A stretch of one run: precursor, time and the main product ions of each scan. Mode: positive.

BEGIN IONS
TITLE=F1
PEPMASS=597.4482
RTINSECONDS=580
177.0675 6
299.1828 6
337.1668 6
339.1835 86
340.1851 19
341.1980 195
342.2014 36
343.2132 37
581.4492 6
594.4237 15
595.4328 273
597.4482 999
END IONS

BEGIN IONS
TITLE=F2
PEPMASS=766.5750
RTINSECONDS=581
86.0623 55
146.9558 167
156.0777 45
163.9839 71
184.0521 999
185.0568 77
313.2624 51
321.3049 135
325.2620 39
361.2650 85
511.2839 41
551.5045 63
561.5239 149
562.5314 55
583.5057 113
584.5074 59
597.4437 140
598.4543 40
625.5166 87
627.4330 62
705.4851 83
706.4831 40
707.5014 485
708.5054 253
709.5084 63
763.5013 290
764.5685 914
766.5770 494
END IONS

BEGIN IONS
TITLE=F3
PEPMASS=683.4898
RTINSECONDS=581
84.9942 73
124.0143 40
149.0722 42
151.0500 110
163.0508 105
165.0685 203
169.9737 32
175.0509 25
177.0697 85
178.0700 30
191.0858 77
203.0867 124
205.1035 51
273.1382 26
273.1720 120
283.1547 76
301.1667 320
302.1729 50
315.1822 45
333.1945 999
334.1983 212
351.2789 51
367.2714 29
627.4367 27
680.5283 46
680.5792 54
681.4716 59
681.5859 34
END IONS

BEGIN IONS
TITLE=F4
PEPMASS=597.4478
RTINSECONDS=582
147.0965 8
149.0698 8
159.0533 35
181.0626 8
185.1124 8
188.0602 10
241.1027 8
321.1682 10
323.1864 54
325.2005 12
338.1710 12
339.1821 104
340.1862 18
341.1981 278
342.2023 51
343.2136 74
344.2149 18
345.2281 10
553.4569 12
563.4081 13
577.4212 10
578.4212 8
579.4401 9
581.4532 18
594.4178 35
595.4321 373
595.5523 8
597.4487 999
END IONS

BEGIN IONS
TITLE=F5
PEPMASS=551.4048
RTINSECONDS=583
93.0372 9
105.0398 12
107.0555 9
112.0957 8
113.0652 8
133.0732 11
159.0906 11
173.1094 10
189.1050 8
268.2845 109
269.2892 24
277.1686 7
284.2841 26
286.2920 9
296.3206 11
298.3311 10
299.1900 21
311.1905 8
321.1706 10
323.1877 40
324.1862 8
325.1965 7
534.5590 33
535.5554 20
548.4344 11
549.3939 13
549.4467 20
551.4046 999
END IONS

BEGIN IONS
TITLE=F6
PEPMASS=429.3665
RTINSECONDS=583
95.0545 61
135.0583 56
139.0470 55
149.0701 90
149.1065 41
150.0709 52
151.1238 51
159.0956 49
163.0867 328
165.0672 999
166.0688 214
167.0462 113
173.1058 92
175.0909 72
177.0677 156
177.1075 39
184.0525 61
187.0912 63
191.0838 184
205.1015 171
233.1379 95
237.0896 44
255.1082 40
367.1783 125
373.3050 42
427.1950 99
427.3016 187
429.3681 197
END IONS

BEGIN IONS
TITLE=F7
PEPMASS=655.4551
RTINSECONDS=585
133.0743 21
151.0510 32
175.1278 16
207.0774 22
271.1913 30
276.2541 50
295.1933 40
334.2994 45
339.1831 646
340.1869 178
341.1967 31
355.2167 75
356.2176 20
397.2252 18
399.2071 760
400.2093 194
401.2192 49
514.4966 48
532.5067 63
595.4345 166
596.4330 59
597.4449 83
652.4855 20
652.5204 26
653.4497 48
653.4904 69
653.5623 21
655.4558 999
END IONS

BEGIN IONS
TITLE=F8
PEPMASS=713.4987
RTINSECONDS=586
84.9958 23
147.9798 32
165.0646 30
184.0510 413
213.1062 31
333.1959 46
349.1917 24
355.1779 58
369.1945 168
370.1958 74
390.2889 31
428.3661 109
429.2164 117
454.2916 66
455.2910 43
456.2722 50
585.5280 37
646.5406 60
647.5483 31
648.4059 23
653.4741 58
655.5040 31
710.5406 379
710.6310 49
711.4283 24
711.5403 610
711.6366 38
713.4981 999
END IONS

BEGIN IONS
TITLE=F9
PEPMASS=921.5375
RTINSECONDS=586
305.9683 54
565.1910 35
567.1977 25
582.2134 22
583.2162 58
593.2032 58
594.1985 31
595.1935 39
598.2767 31
599.2877 39
611.2455 32
625.2206 999
626.2250 408
627.2208 303
628.2248 109
629.2145 25
642.2257 81
643.2319 401
644.2343 173
645.2322 122
646.2356 34
903.5249 127
904.5187 59
905.5206 56
906.5242 28
918.5343 63
919.5529 39
921.5393 115
END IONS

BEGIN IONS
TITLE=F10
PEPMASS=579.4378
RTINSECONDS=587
93.0365 24
95.0529 27
107.0544 24
119.0559 30
121.0724 48
123.0872 34
133.0733 27
145.0753 54
147.0924 32
157.0790 21
159.0915 34
165.1037 20
173.1090 21
179.0850 20
187.1267 22
260.2206 39
267.1983 20
280.2502 36
323.1875 237
324.1899 53
325.1649 22
325.2015 141
326.2017 28
327.1829 51
327.2209 24
576.4190 40
577.4216 773
579.4370 999
END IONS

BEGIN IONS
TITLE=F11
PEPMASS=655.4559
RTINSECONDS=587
84.9951 54
131.0588 57
145.0752 53
151.0518 113
168.0805 70
199.1263 48
271.1889 60
277.2618 62
334.2973 99
337.1586 56
339.1831 501
340.1864 172
341.1971 75
355.2154 128
399.2062 547
400.2088 132
401.2168 99
514.4971 138
532.5042 173
595.4328 184
596.4277 76
597.4505 206
598.4526 60
599.4595 110
621.4435 66
652.4630 120
653.4745 195
655.4580 999
END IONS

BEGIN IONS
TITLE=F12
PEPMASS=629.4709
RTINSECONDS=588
84.9939 27
159.0903 22
311.2087 47
323.1866 96
325.1998 24
327.2190 22
341.1983 28
371.2104 177
372.2193 36
373.2238 219
374.2314 44
567.4410 59
568.4440 35
626.4451 93
626.5343 141
627.4436 999
627.5280 74
629.4698 519
END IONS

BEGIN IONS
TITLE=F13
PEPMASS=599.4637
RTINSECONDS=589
339.1830 25
340.1843 44
341.1984 295
342.2029 60
343.2133 224
344.2180 54
345.2294 37
555.4719 26
579.4382 27
581.4508 33
596.4378 157
597.4473 999
599.4644 974
END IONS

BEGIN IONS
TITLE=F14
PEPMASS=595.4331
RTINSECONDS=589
109.0699 27
119.0560 23
238.2347 36
280.2481 27
297.2764 24
313.2605 65
323.1864 78
324.1894 28
325.1982 21
337.1652 84
339.1823 285
339.2878 88
340.1870 86
340.2930 27
341.1975 462
342.2016 94
343.2135 203
551.4382 25
577.4238 59
577.5200 23
578.4214 23
579.4384 25
580.4429 22
581.4626 24
592.4814 23
593.4185 235
593.5018 37
595.4319 999
END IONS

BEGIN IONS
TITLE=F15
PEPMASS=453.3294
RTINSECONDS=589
187.0150 999
188.0199 112
205.0269 50
453.3294 125
END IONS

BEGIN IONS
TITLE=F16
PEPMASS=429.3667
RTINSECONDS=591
95.0522 35
109.0697 42
135.0541 56
137.0359 35
137.0691 55
149.0703 128
151.0509 66
159.0937 47
163.0873 154
165.0681 999
166.0705 109
167.0475 217
175.0889 51
177.0692 175
177.1061 40
179.0831 39
187.0901 55
189.1062 43
191.0860 132
201.1078 48
203.0854 43
205.1028 130
206.1078 44
219.1204 60
233.1328 47
261.1685 34
427.2980 65
429.3658 211
END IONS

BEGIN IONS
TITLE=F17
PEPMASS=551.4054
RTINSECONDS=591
91.0210 16
94.0327 14
96.0496 14
107.0553 14
109.0701 37
121.0715 19
133.0738 32
135.0903 19
151.1236 16
159.0943 16
233.2087 16
245.2125 19
250.2385 41
262.2377 438
263.2419 103
264.2456 14
268.2838 31
280.2501 67
281.2544 14
296.3143 15
297.1749 22
323.1870 43
534.4807 19
534.5670 14
548.4349 23
548.5399 19
549.3951 28
551.4047 999
END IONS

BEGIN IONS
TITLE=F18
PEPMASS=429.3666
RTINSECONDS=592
123.0544 38
135.0541 39
137.0718 34
149.0701 161
150.0758 41
157.0763 30
159.0939 47
163.0878 138
165.0672 999
166.0704 87
175.0902 82
177.0687 117
177.1064 39
178.0717 40
187.0885 48
191.0864 224
192.0895 33
203.0867 63
205.1021 150
206.1037 38
219.1184 130
233.1348 40
261.1707 49
317.2364 29
367.1799 44
427.1964 33
427.2982 96
429.3667 131
END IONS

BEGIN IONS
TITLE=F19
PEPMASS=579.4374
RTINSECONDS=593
93.0376 25
105.0405 26
119.0563 37
121.0709 25
133.0753 25
147.0918 27
161.1080 26
260.2229 32
323.1864 278
324.1900 65
325.2007 118
327.1831 29
327.2159 59
576.4344 22
577.4213 999
579.4374 927
END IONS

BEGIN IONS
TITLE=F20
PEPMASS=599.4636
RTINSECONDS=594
119.0576 10
323.1852 11
324.1853 15
325.1983 15
339.1821 21
340.1882 17
341.1991 149
342.1986 28
343.2138 200
344.2156 37
345.1933 10
345.2280 29
555.4718 33
556.4749 10
578.4249 9
581.4545 11
583.4666 10
596.4363 66
597.3751 9
597.4484 411
599.4626 999
END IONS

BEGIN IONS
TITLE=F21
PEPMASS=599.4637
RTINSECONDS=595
119.0564 6
323.1830 6
325.2033 8
339.1832 6
340.1859 8
341.1983 83
342.2032 19
343.2136 257
344.2185 55
345.2283 14
581.4498 11
596.4384 32
597.3318 5
597.4483 234
599.4633 999
END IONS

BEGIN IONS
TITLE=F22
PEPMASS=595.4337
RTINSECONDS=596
107.0556 32
109.0360 23
133.0746 28
145.0749 42
149.0697 24
159.0934 43
163.0497 23
175.1248 44
177.0681 23
197.1157 35
321.1716 61
323.1845 100
337.1671 41
338.1679 32
339.1804 260
340.1838 75
341.1976 475
342.2067 76
343.2137 999
344.2180 66
441.3275 24
577.4193 60
578.4280 31
579.4352 31
581.4497 40
592.4694 41
593.4261 114
595.4341 690
END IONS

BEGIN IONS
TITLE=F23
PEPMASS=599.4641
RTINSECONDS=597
341.1976 66
343.2143 257
344.2168 57
345.2263 17
581.4563 13
596.4348 32
597.4488 608
599.4636 999
END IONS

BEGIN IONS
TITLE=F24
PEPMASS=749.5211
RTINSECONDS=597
184.0518 102
185.0568 18
186.0558 5
239.2203 9
309.2314 5
313.2632 24
314.2652 6
361.2622 15
475.3182 8
493.2727 64
494.2758 21
497.3058 184
498.3074 51
499.3105 8
579.4398 5
581.4471 5
625.5181 9
746.5933 23
747.5135 5
747.5950 18
749.5204 999
END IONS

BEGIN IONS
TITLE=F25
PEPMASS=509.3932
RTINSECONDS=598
95.0557 18
123.0115 10
151.0871 11
221.0580 11
256.2487 29
257.2584 10
263.1034 10
264.2562 10
283.2480 57
339.1821 10
340.1874 11
357.1900 13
371.1680 9
507.3217 20
507.3761 10
509.3922 999
END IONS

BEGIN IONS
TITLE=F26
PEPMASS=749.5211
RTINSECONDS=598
86.0632 9
95.0543 8
104.0765 10
127.0114 11
184.0516 173
185.0539 37
186.0565 9
239.2189 19
243.0689 9
313.2591 16
361.2648 22
392.2844 10
470.3159 9
493.2734 98
494.2781 25
497.3049 195
498.3084 57
499.3125 14
579.4370 20
581.4534 12
582.4695 9
625.5184 16
689.5015 10
745.6074 13
746.6028 86
747.5093 18
747.5877 40
749.5217 999
END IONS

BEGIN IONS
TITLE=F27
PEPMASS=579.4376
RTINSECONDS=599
93.0377 19
95.0538 21
107.0540 22
109.0707 17
121.0739 19
133.0734 29
135.0896 22
147.0919 33
161.1075 33
187.1254 20
201.1430 25
303.2224 22
321.1776 26
323.1871 266
324.1881 73
325.2018 83
327.1841 19
327.2173 44
576.4598 32
577.4223 860
579.4365 999
END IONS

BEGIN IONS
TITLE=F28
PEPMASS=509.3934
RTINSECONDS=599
105.0403 27
135.0925 33
145.0757 31
153.1073 28
161.1074 29
184.8672 28
191.1212 33
213.1452 26
213.8352 26
223.0731 39
235.1208 34
256.2460 75
267.1070 36
281.0859 29
283.2532 60
284.3163 36
339.1798 62
341.1938 97
357.1935 38
451.2560 37
507.2401 44
507.3299 68
509.3933 999
END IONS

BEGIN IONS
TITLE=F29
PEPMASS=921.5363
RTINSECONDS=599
305.9696 42
565.2017 30
583.2145 59
593.1951 48
594.2018 28
625.2221 999
626.2243 392
627.2213 373
628.2211 138
629.2217 26
642.2261 76
643.2314 384
644.2370 185
645.2322 165
646.2370 71
903.5248 88
904.5241 59
905.5225 67
906.5199 22
917.6401 29
918.6559 24
919.5689 42
919.6617 21
921.5316 125
END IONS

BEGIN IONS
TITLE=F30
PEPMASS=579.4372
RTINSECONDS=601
95.0531 7
105.0387 7
119.0558 16
121.0712 15
123.0863 10
131.0568 6
133.0730 17
135.0906 9
147.0902 14
151.0848 11
159.0924 12
161.0745 8
161.1084 8
173.1109 8
175.1279 6
187.1273 6
201.1443 11
243.1943 7
323.1874 137
324.1907 23
325.2033 67
326.2026 11
327.2193 30
576.4384 8
576.4750 12
577.3495 7
577.4214 216
579.4374 999
END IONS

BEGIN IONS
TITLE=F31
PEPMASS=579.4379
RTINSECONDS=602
95.0516 5
105.0403 6
107.0551 6
109.0689 9
119.0553 8
121.0722 8
123.0520 7
123.0886 9
133.0736 12
135.0897 9
147.0919 6
157.0739 8
159.0917 11
175.1264 5
312.2193 7
321.1729 30
322.1764 8
323.1866 146
324.1892 28
325.1641 6
325.2027 53
326.1989 5
327.2177 29
544.4510 6
576.4673 15
577.3030 5
577.4206 193
579.4371 999
END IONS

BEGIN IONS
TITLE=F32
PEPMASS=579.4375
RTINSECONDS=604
119.0562 17
121.0746 13
185.1104 15
321.1715 96
323.1861 185
324.1904 43
325.2025 105
326.2083 19
327.1813 18
327.2184 30
576.4631 15
577.4230 612
579.4364 999
END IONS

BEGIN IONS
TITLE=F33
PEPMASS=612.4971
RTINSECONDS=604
95.0530 21
109.0335 13
123.0531 22
131.0581 15
161.1090 14
168.1216 13
171.0932 14
173.1070 16
200.1417 32
205.0632 15
273.1685 16
301.1701 14
310.2997 17
325.1983 19
327.1896 14
329.1959 13
333.1945 28
341.2020 18
353.1946 34
355.2140 30
357.2296 61
359.2178 17
448.3738 32
553.4252 33
554.4294 18
609.4501 120
610.4521 74
612.4965 999
END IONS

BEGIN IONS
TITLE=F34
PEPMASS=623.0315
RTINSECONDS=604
262.2354 44
269.9220 40
289.9280 35
331.9431 96
351.9497 59
369.1941 38
393.9638 176
395.9583 36
411.9720 37
413.9693 105
415.9668 106
455.9821 144
457.9751 51
475.9892 150
477.9846 261
478.9846 46
540.0032 729
541.0065 73
558.0150 247
621.4510 41
623.0323 999
END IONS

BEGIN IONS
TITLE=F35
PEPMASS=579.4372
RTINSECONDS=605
93.0373 9
105.0383 11
107.0548 15
119.0561 11
123.0877 9
145.0769 10
147.0901 14
155.0614 10
157.0774 11
159.0935 17
161.1093 10
185.1131 9
295.1755 16
321.1712 79
322.1696 18
322.2053 12
323.1863 188
324.1911 52
325.2013 110
326.2061 32
327.1828 9
327.2163 34
535.3941 9
576.4672 17
577.4313 441
579.4380 999
END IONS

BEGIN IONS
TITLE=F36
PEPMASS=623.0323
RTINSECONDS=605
262.2368 57
269.9245 41
289.9300 45
331.9429 95
351.9491 48
353.9461 36
369.1941 41
393.9624 164
413.9711 102
415.9667 96
455.9820 126
457.9766 66
475.9883 172
477.9847 329
478.9792 39
540.0037 890
541.0087 74
558.0141 247
621.4512 62
623.0320 999
END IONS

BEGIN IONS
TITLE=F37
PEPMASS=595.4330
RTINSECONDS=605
93.0377 6
123.0887 6
131.0569 7
133.0735 6
145.0773 11
161.1085 6
310.3033 9
320.1961 6
324.1933 8
337.1667 48
338.1718 12
338.2055 6
339.1834 85
340.1873 18
341.1995 67
342.2058 9
343.2135 14
553.4506 6
592.4711 22
593.4194 36
595.4330 999
END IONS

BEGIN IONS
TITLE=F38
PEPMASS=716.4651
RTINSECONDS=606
149.1057 7
184.0520 42
325.2665 16
333.1950 6
352.3106 32
353.3159 8
409.1921 8
416.3101 13
424.2396 24
428.3656 30
429.0748 6
429.3690 14
460.2182 178
461.2216 52
462.2154 40
463.2255 11
486.3900 8
497.2726 12
579.4430 7
581.4521 6
652.4899 7
680.4905 12
713.4716 11
713.5442 22
713.6099 7
714.4868 25
714.5213 20
716.4653 999
END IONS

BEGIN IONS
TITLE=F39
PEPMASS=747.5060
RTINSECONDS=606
124.9722 30
184.0522 971
185.0549 69
205.0671 44
223.0775 29
233.0644 67
251.0757 207
252.0794 49
269.0879 234
270.0904 31
308.1370 47
353.2928 28
361.2630 66
572.3914 40
575.3514 49
579.4385 26
612.4969 23
632.4139 27
635.3751 41
684.5220 71
685.5238 29
687.4814 146
688.4849 61
689.5037 27
744.0555 34
744.5403 409
745.5458 217
747.5054 999
END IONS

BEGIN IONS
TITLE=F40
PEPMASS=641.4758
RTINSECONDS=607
221.0966 19
262.2373 48
264.2529 37
280.2492 20
323.1887 34
325.2017 58
341.2354 95
357.2304 272
358.2303 76
383.2108 102
384.2126 22
385.2263 513
386.2301 112
387.2382 27
403.2383 35
421.2819 33
500.4794 55
502.4903 66
518.4879 71
520.5058 57
579.4374 33
581.4534 105
582.4522 29
583.4622 21
638.4412 21
638.5355 72
639.4604 314
641.4756 999
END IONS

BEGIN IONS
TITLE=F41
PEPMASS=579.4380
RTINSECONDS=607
295.1754 85
323.1871 86
325.2028 75
577.4421 999
579.4387 485
END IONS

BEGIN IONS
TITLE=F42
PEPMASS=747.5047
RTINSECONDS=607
184.0513 672
185.0546 46
187.0543 20
205.0673 52
223.0790 28
233.0630 86
251.0755 190
252.0761 23
269.0877 282
270.0895 41
308.1378 35
361.2641 60
463.2250 29
515.3282 22
572.3922 34
575.3531 79
576.3600 24
632.4117 26
635.3759 24
684.5207 59
685.5245 38
687.4829 135
688.4865 70
689.4929 19
744.0480 26
744.5422 394
745.5466 259
747.5048 999
END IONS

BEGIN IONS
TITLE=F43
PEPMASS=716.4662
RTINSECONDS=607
165.0669 49
173.1287 23
177.0698 21
184.0516 129
302.1707 17
325.2610 26
333.1948 47
334.1947 48
335.2016 41
352.3131 36
398.3006 21
416.3102 26
428.3670 103
429.3665 39
458.2373 24
460.2195 308
461.2173 56
462.2146 73
497.2766 236
498.2787 70
579.4371 27
680.4824 36
688.4647 19
695.4632 17
713.4966 55
713.5388 53
714.5153 91
716.4647 999
END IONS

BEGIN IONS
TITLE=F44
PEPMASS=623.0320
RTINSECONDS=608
125.9631 46
289.9297 40
331.9433 68
351.9483 62
369.1937 63
393.9619 139
413.9697 123
415.9660 107
455.9836 177
457.9783 69
475.9887 177
477.9857 299
540.0035 841
541.0037 79
558.0143 240
621.4476 40
623.0315 999
END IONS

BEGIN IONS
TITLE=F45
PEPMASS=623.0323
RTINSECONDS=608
84.9952 47
289.9326 62
290.9152 38
329.9466 39
331.9435 96
341.2017 41
351.9518 81
369.1935 103
371.2121 37
393.9622 188
413.9718 117
415.9680 101
455.9832 154
475.9875 146
477.9850 248
478.9717 36
540.0042 880
541.0066 92
558.0143 232
559.0181 37
563.4446 38
621.4462 68
623.0313 999
END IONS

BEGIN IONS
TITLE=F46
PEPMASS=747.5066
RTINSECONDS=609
184.0514 999
185.0543 60
205.0658 36
233.0619 40
251.0759 283
252.0769 41
269.0869 118
308.1362 65
361.2634 118
392.2824 31
463.2316 38
572.3912 27
575.3574 41
576.3623 33
576.4951 56
578.5112 32
579.4397 38
580.4383 31
632.4116 45
635.3824 52
684.5223 68
685.5233 34
687.4828 99
688.4843 35
744.0497 63
744.5424 651
745.5446 413
747.5063 617
END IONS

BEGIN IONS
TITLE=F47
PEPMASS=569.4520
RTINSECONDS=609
93.0366 16
107.0529 9
123.0152 13
133.0743 8
135.0910 9
137.0724 7
149.0719 10
159.0929 7
187.0149 58
188.0208 13
284.2748 7
285.2076 8
286.2237 55
287.2319 12
304.2395 17
311.1886 31
313.1715 14
313.2002 52
314.2074 12
315.1815 22
317.1980 11
323.2836 21
403.3537 12
566.4239 18
566.6028 7
567.3092 8
567.4389 106
569.4522 999
END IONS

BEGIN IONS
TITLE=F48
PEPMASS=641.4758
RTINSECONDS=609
157.0282 43
225.0569 132
262.2372 128
264.2525 127
280.2480 55
323.1911 65
325.1977 66
327.2254 65
357.2328 55
382.1987 60
383.2106 286
385.2252 263
386.2277 117
500.4765 135
502.4930 88
518.4920 144
520.5059 80
576.4962 268
577.5012 102
579.4362 135
580.4412 93
581.4529 242
582.4521 91
583.4694 77
638.4505 183
638.5357 330
639.4609 855
641.4775 999
END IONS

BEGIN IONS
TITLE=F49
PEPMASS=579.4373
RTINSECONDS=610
119.0567 9
135.0902 10
145.0766 11
159.0929 9
161.1075 13
295.1727 41
321.1704 37
322.1750 10
323.1876 169
324.1907 41
325.2027 105
326.2095 11
327.2212 23
535.3971 17
576.4946 70
577.4399 448
579.4372 999
END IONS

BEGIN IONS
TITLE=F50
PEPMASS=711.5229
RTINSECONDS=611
149.0710 27
151.0502 72
163.0515 103
165.0675 189
177.0693 101
191.0878 35
203.0882 79
205.1018 57
255.1572 31
273.1356 26
273.1700 54
283.1558 134
301.1670 257
302.1696 65
315.1861 29
333.1952 999
334.1986 200
335.2017 25
352.3100 39
379.3108 38
416.3106 25
428.3669 35
496.4260 24
576.4938 137
577.5007 33
708.5256 23
709.5403 33
709.5816 35
END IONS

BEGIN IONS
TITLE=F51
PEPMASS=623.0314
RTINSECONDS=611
269.9218 39
289.9319 38
331.9423 80
341.1954 35
351.9500 65
353.9453 39
367.2144 48
369.1955 84
393.9621 191
413.9698 104
415.9635 71
455.9813 167
457.9806 46
475.9871 174
477.9853 294
478.9806 37
540.0034 852
541.0077 90
558.0145 260
621.4503 59
623.0313 999
END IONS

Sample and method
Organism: Sarcophyton glaucum
Instrument: maXis
Preparation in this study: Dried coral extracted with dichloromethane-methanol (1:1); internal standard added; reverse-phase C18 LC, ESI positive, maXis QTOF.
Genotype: clade F
Extract: dichloromethane-methanol (1:1)
Latitude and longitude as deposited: 7.27 N, 134.53 E
Material: soft coral tissue, dried
Method: C18 reverse phase, ESI positive, maXis
Study: Sarcophyton coral samples from Palau
Tags: coral
